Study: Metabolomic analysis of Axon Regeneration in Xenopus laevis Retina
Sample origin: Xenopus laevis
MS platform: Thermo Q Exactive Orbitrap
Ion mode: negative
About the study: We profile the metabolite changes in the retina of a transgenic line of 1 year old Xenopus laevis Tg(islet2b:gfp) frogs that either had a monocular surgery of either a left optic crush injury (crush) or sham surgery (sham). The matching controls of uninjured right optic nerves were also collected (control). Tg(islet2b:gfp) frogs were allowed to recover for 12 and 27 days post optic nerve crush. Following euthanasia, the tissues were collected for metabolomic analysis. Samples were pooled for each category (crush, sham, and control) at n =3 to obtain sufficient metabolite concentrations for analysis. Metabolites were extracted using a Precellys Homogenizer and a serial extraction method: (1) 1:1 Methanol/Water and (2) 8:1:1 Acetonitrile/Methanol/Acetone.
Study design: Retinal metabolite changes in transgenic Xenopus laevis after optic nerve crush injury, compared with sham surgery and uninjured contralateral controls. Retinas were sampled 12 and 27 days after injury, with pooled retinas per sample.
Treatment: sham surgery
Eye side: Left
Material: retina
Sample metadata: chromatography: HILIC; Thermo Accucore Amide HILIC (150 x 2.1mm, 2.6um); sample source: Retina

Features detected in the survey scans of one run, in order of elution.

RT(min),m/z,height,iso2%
0.48,246.805,1.5e4,-
0.48,144.893,1.4e4,-
0.48,248.887,1.3e4,-
0.48,185.865,1.3e4,-
0.48,206.012,1.3e4,-
0.48,146.965,1.2e4,-
0.48,108.934,1.1e4,-
0.48,180.812,1.1e4,-
0.48,169.873,1.1e4,-
0.48,127.896,1.0e4,-
0.48,230.766,1.0e4,-
0.48,174.864,1.0e4,-
0.48,234.761,9.9e3,-
0.48,188.933,9.8e3,-
0.48,312.731,8.4e3,-
0.48,308.964,8.4e3,-
0.48,238.858,7.7e3,-
0.48,197.889,7.7e3,-
0.48,311.169,7.6e3,-
0.48,158.870,7.3e3,-
0.48,207.918,6.9e3,-
0.48,314.729,6.9e3,-
0.48,452.923,6.9e3,-
0.48,400.910,6.8e3,-
0.48,145.941,6.7e3,-
0.48,154.923,6.1e3,-
0.48,339.200,6.1e3,-
0.48,195.816,5.6e3,-
0.48,227.894,5.1e3,-
0.48,316.801,5.0e3,-
0.48,348.010,4.8e3,-
0.55,189.858,8.0e4,-
0.55,186.103,5.1e4,-
0.55,123.901,5.0e4,-
0.55,180.899,4.5e4,-
0.55,159.869,4.5e4,-
0.55,248.961,3.6e4,-
0.55,142.896,3.2e4,-
0.55,178.815,2.7e4,-
0.55,173.084,2.3e4,-
0.55,309.959,2.0e4,-
0.55,129.975,1.9e4,-
0.55,172.084,1.4e4,-
0.55,264.935,1.3e4,-
0.55,258.916,1.2e4,-
0.55,191.855,1.2e4,-
0.55,126.880,9.6e3,-
0.55,141.867,6.0e3,-
0.55,248.803,4.7e3,-
0.57,229.791,5.3e3,-
0.59,132.870,1.5e4,-
0.59,258.985,1.4e4,-
0.60,138.859,7.7e4,-
0.60,307.961,4.9e4,-
0.60,142.896,2.8e4,-
0.60,236.087,2.5e4,-
0.60,256.050,1.9e4,-
0.62,298.943,2.1e4,-
0.62,172.091,1.2e4,-
0.64,148.952,8.7e3,-
0.64,87.002,6.9e3,-
0.66,173.084,1.7e4,-
0.67,200.119,2.4e4,-
0.67,138.005,1.8e4,-
0.67,194.988,1.4e4,-
0.69,305.963,5.6e4,-
0.69,180.972,5.2e4,-
0.69,190.928,5.1e4,-
0.69,196.811,3.6e4,-
0.69,248.960,3.1e4,-
0.69,159.869,2.9e4,-
0.69,142.896,2.9e4,-
0.69,105.959,2.0e4,-
0.69,116.927,1.9e4,-
0.69,177.865,1.7e4,-
0.69,129.975,1.6e4,-
0.69,176.817,1.5e4,-
0.69,144.923,1.3e4,-
0.69,195.805,1.2e4,-
0.69,186.001,1.1e4,-
0.69,132.870,1.0e4,-
0.69,199.799,6.8e3,-
0.69,437.688,5.8e3,-
0.69,132.871,5.4e3,-
0.69,222.811,5.2e3,-
0.71,102.956,3.2e4,-
0.71,107.993,2.8e4,-
0.71,178.880,2.4e4,-
0.71,218.817,1.8e4,-
0.71,220.814,1.6e4,-
0.71,118.013,1.3e4,-
0.71,180.878,1.3e4,-
0.71,92.927,9.8e3,-
0.71,94.924,9.4e3,-
0.71,232.109,7.4e3,-
0.71,84.950,7.0e3,-
0.71,107.985,5.7e3,-
0.73,187.041,1.5e4,-
0.73,224.971,7.4e3,-
0.74,112.987,8.4e3,-
0.76,257.819,7.5e4,-
0.76,255.822,7.2e4,-
0.76,190.928,5.5e4,-
0.76,138.859,5.4e4,-
0.76,209.833,4.4e4,-
0.76,128.959,4.0e4,-
0.76,316.948,2.5e4,-
0.76,259.816,2.3e4,-
0.76,235.926,1.3e4,-
0.76,264.935,1.2e4,-
0.76,179.902,1.1e4,-
0.76,384.936,1.1e4,-
0.76,179.841,9.0e3,-
0.76,170.943,8.9e3,-
0.76,177.844,8.7e3,-
0.76,222.830,7.8e3,-
0.76,224.827,7.4e3,-
0.76,238.932,6.9e3,-
0.76,118.930,6.4e3,-
0.76,287.747,6.0e3,-
0.76,146.965,5.6e3,-
0.76,506.708,5.4e3,-
0.76,256.822,5.4e3,-
0.76,258.819,5.1e3,-
0.78,158.846,4.4e4,-
0.78,161.842,2.7e4,-
0.78,166.832,2.1e4,-
0.78,159.844,1.5e4,-
0.78,316.739,1.4e4,-
0.78,199.799,1.1e4,-
0.78,243.755,1.1e4,-
0.78,239.760,1.0e4,-
0.78,203.844,1.0e4,-
0.78,163.846,8.5e3,-
0.78,488.075,8.4e3,-
0.78,171.870,8.3e3,-
0.78,157.862,8.3e3,-
0.78,161.849,8.2e3,-
0.78,490.072,6.7e3,-
0.78,289.744,5.0e3,-
0.80,162.835,5.7e3,-
0.83,170.870,7.8e4,-
0.83,172.867,4.7e4,-
0.83,231.932,4.2e4,-
0.83,232.764,3.8e4,-
0.83,230.766,3.6e4,-
0.83,234.761,2.6e4,-
0.83,135.970,2.0e4,-
0.83,265.148,2.0e4,-
0.83,169.873,1.3e4,-
0.83,126.880,1.3e4,-
0.83,215.868,1.2e4,-
0.83,128.877,1.0e4,-
0.83,245.947,1.0e4,-
0.83,267.953,9.6e3,-
0.83,236.759,8.2e3,-
0.83,225.897,7.5e3,-
0.83,217.865,7.2e3,-
0.83,232.932,5.1e3,-
0.83,211.018,5.0e3,-
0.85,82.953,1.7e4,-
0.85,218.963,5.0e3,-
0.88,224.803,4.0e4,-
0.94,421.227,5.8e4,-
0.94,180.972,5.5e4,-
0.94,224.803,5.5e4,-
0.94,172.867,4.1e4,-
0.94,209.833,3.6e4,-
0.94,248.961,3.5e4,-
0.94,128.959,3.2e4,-
0.94,180.899,2.7e4,-
0.94,187.861,2.5e4,-
0.94,178.880,2.4e4,-
0.94,189.931,2.2e4,-
0.94,135.970,2.1e4,-
0.94,325.185,2.0e4,-
0.94,187.041,1.8e4,-
0.94,311.169,1.7e4,-
0.94,126.880,1.6e4,-
0.94,157.870,1.5e4,-
0.94,129.975,1.5e4,-
0.94,189.858,1.5e4,-
0.94,146.938,1.5e4,-
0.94,176.817,1.4e4,-
0.94,316.948,1.3e4,-
0.94,255.822,1.2e4,-
0.94,116.927,1.2e4,-
0.94,235.926,1.2e4,-
0.94,257.819,1.2e4,-
0.94,186.001,1.2e4,-
0.94,159.844,1.1e4,-
0.94,258.916,1.0e4,-
0.94,196.947,9.2e3,-
0.94,128.877,8.5e3,-
0.94,182.896,8.3e3,-
0.94,297.153,8.0e3,-
0.94,339.200,7.9e3,-
0.94,264.935,7.7e3,-
0.94,170.944,7.7e3,-
0.94,203.844,7.4e3,-
0.94,161.849,6.8e3,-
0.94,384.936,6.7e3,-
0.94,217.865,6.1e3,-
0.94,257.919,6.0e3,-
0.94,188.986,5.8e3,-
0.94,488.075,5.8e3,-
0.94,136.909,5.4e3,-
0.94,182.996,5.4e3,-
0.94,163.846,5.0e3,-
0.95,164.004,1.5e4,-
0.97,316.739,5.4e3,-
1.06,155.873,8.6e4,-
1.06,224.803,7.3e4,-
1.06,82.971,6.0e4,-
1.06,180.972,5.6e4,-
1.06,332.091,5.6e4,29
1.06,158.846,5.5e4,-
1.06,196.811,5.0e4,-
1.06,68.994,4.1e4,-
1.06,231.932,3.8e4,-
1.06,186.001,3.1e4,-
1.06,226.801,3.0e4,-
1.06,82.953,2.9e4,-
1.06,342.120,2.8e4,-
1.06,135.970,2.7e4,-
1.06,173.091,2.4e4,-
1.06,93.007,1.8e4,-
1.06,159.844,1.5e4,-
1.06,176.817,1.5e4,-
1.06,116.927,1.5e4,-
1.06,126.904,1.5e4,-
1.06,195.806,1.4e4,-
1.06,159.868,1.3e4,-
1.06,169.873,1.3e4,-
1.06,171.870,1.2e4,-
1.06,422.231,1.2e4,-
1.06,249.942,1.0e4,-
1.06,84.950,8.1e3,-
1.06,104.953,8.0e3,-
1.09,215.868,1.4e4,-
1.09,163.846,1.1e4,-
1.09,228.799,8.6e3,-
1.11,172.867,7.9e4,-
1.11,165.000,7.4e4,-
1.11,180.899,5.6e4,-
1.11,137.008,3.6e4,-
1.11,146.938,3.2e4,-
1.11,126.880,2.7e4,-
1.11,258.916,2.2e4,-
1.11,235.926,2.0e4,-
1.11,182.896,1.8e4,-
1.11,129.975,1.8e4,-
1.11,128.877,1.6e4,-
1.11,336.859,1.2e4,-
1.11,136.909,1.2e4,-
1.11,174.864,1.2e4,-
1.11,248.887,1.0e4,-
1.11,168.875,9.7e3,-
1.11,162.835,9.2e3,-
1.11,183.848,8.1e3,-
1.11,185.845,8.0e3,-
1.11,162.835,6.5e3,-
1.11,326.830,6.4e3,-
1.11,138.906,5.6e3,-
1.11,316.801,5.1e3,-
1.11,238.932,5.0e3,-
1.13,225.796,2.2e4,-
1.14,191.855,1.6e4,-
1.14,142.896,1.2e4,-
1.14,123.901,6.4e3,-
1.18,209.833,8.6e4,-
1.18,180.972,8.3e4,-
1.18,113.988,6.4e4,-
1.18,68.994,6.0e4,-
1.18,166.832,5.9e4,-
1.18,248.961,5.8e4,-
1.18,157.872,5.8e4,-
1.18,137.008,5.3e4,-
1.18,128.959,5.2e4,-
1.18,226.978,4.6e4,-
1.18,163.839,4.0e4,-
1.18,197.802,3.1e4,-
1.18,189.931,2.7e4,-
1.18,110.975,2.2e4,-
1.18,159.869,2.1e4,-
1.18,316.948,2.1e4,-
1.18,112.986,1.6e4,-
1.18,161.849,1.6e4,-
1.18,203.844,1.5e4,-
1.18,180.878,1.4e4,-
1.18,196.947,1.3e4,-
1.18,116.927,1.3e4,-
1.18,264.935,1.2e4,-
1.18,165.836,1.2e4,-
1.18,488.075,1.2e4,-
1.18,192.928,1.1e4,-
1.18,179.902,1.1e4,-
1.18,384.936,1.1e4,-
1.18,332.922,9.9e3,-
1.18,157.862,9.3e3,-
1.18,197.963,9.1e3,-
1.18,170.944,8.8e3,-
1.18,179.841,8.8e3,-
1.18,210.884,8.7e3,-
1.18,452.923,8.1e3,-
1.18,138.005,8.1e3,-
1.18,188.933,7.9e3,-
1.18,115.003,7.6e3,-
1.18,217.865,7.5e3,-
1.18,225.897,7.1e3,-
1.18,152.925,6.7e3,-
1.18,145.941,6.6e3,-
1.18,287.747,6.3e3,-
1.18,125.872,6.1e3,-
1.18,181.899,5.9e3,-
1.18,238.858,5.5e3,-
1.18,108.934,5.3e3,-
1.18,326.904,4.9e3,-
1.18,144.923,4.8e3,-
1.18,159.859,4.8e3,-
1.23,92.006,5.4e4,-
1.23,107.993,4.2e4,-
1.23,224.803,3.9e4,-
1.23,185.865,2.2e4,-
1.23,129.975,1.9e4,-
1.23,112.987,1.5e4,-
1.23,197.889,1.2e4,-
1.23,211.831,7.9e3,-
1.23,305.963,7.6e3,-
1.23,138.005,7.1e3,-
1.23,144.894,5.8e3,-
1.23,118.930,5.3e3,-
1.23,208.837,5.1e3,-
1.25,186.001,3.8e4,-
1.25,138.859,3.3e4,-
1.25,248.961,2.3e4,-
1.25,159.878,1.4e4,-
1.25,161.875,1.0e4,-
1.25,207.918,8.3e3,-
1.27,257.819,5.3e4,-
1.27,255.822,4.9e4,-
1.27,68.994,3.7e4,-
1.27,197.813,2.4e4,-
1.27,259.816,1.8e4,-
1.27,128.959,1.7e4,-
1.27,119.946,1.4e4,-
1.27,159.869,1.4e4,-
1.27,188.861,1.3e4,-
1.27,141.867,1.2e4,-
1.27,135.970,1.2e4,-
1.27,143.864,9.0e3,-
1.27,186.864,6.5e3,-
1.32,196.811,7.9e4,-
1.32,224.827,5.6e4,-
1.32,200.805,4.4e4,-
1.32,146.965,3.6e4,-
1.32,197.803,3.6e4,-
1.32,107.993,3.4e4,-
1.32,195.806,3.1e4,-
1.32,138.859,2.5e4,-
1.32,199.801,1.9e4,-
1.41,129.975,1.4e4,-
1.41,159.869,1.0e4,-
1.42,68.994,2.5e4,-
1.44,107.993,6.3e4,-
1.44,82.953,1.2e4,-
1.44,488.075,9.8e3,-
1.44,179.841,9.1e3,-
1.44,160.838,8.8e3,-
1.44,124.983,8.1e3,-
1.44,162.939,6.2e3,-
1.44,232.859,6.1e3,-
1.44,215.880,6.1e3,-
1.46,224.827,7.5e4,-
1.46,146.965,5.5e4,-
1.46,216.877,5.5e4,-
1.46,92.006,4.7e4,-
1.46,138.859,3.9e4,-
1.46,185.865,3.5e4,-
1.46,158.846,3.5e4,-
1.46,139.001,2.8e4,-
1.46,241.899,2.1e4,-
1.46,161.842,1.8e4,-
1.46,199.810,1.3e4,-
1.46,212.884,1.2e4,-
1.46,110.975,1.2e4,-
1.46,186.864,1.1e4,-
1.46,213.883,9.0e3,-
1.46,211.830,8.2e3,-
1.46,179.902,7.3e3,-
1.46,159.886,5.6e3,-
1.46,253.827,5.0e3,-
1.46,234.856,4.7e3,-
1.49,222.830,7.8e4,-
1.49,218.817,3.9e4,-
1.49,195.806,3.6e4,-
1.49,220.814,3.4e4,-
1.49,226.824,2.7e4,-
1.49,197.812,2.4e4,-
1.49,178.880,2.1e4,-
